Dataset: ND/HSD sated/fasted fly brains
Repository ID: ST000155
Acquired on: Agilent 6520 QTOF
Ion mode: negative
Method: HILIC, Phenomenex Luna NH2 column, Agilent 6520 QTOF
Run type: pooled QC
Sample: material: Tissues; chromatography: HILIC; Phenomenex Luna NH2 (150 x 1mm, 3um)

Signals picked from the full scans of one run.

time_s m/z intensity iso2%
1118 171.138 7.0e2 -
1120 294.889 2.0e3 -
1121 366.886 2.0e3 -
1121 534.807 8.5e2 -
1121 397.860 6.7e2 -
1122 233.041 8.6e2 -
1122 157.086 7.2e2 -
1124 328.058 1.5e3 -
1124 344.034 7.5e2 -
1125 272.090 1.3e3 -
1126 289.908 9.1e2 -
1127 272.883 1.5e3 -
1127 365.888 9.2e2 -
1127 444.862 8.3e2 -
1129 372.868 7.9e2 -
1129 138.938 7.9e2 -
1130 214.913 1.7e3 -
1130 338.896 9.4e2 -
1130 249.033 8.2e2 -
1131 311.902 1.4e3 -
1132 430.835 1.7e3 -
1132 196.905 1.6e3 -
1132 490.802 1.3e3 -
1132 312.899 1.3e3 -
1132 442.866 1.3e3 -
1133 274.883 1.8e3 -
1133 366.883 1.7e3 -
1133 371.868 1.2e3 -
1133 395.868 7.4e2 -
1133 475.842 6.7e2 -
1134 155.947 2.1e3 -
1134 335.902 1.1e3 -
1134 290.906 7.1e2 -
1134 444.867 7.0e2 -
1135 210.930 2.3e3 -
1135 308.088 1.7e3 -
1135 983.986 7.7e2 -
1136 258.922 2.1e3 -
1136 474.842 1.5e3 -
1136 412.824 1.3e3 -
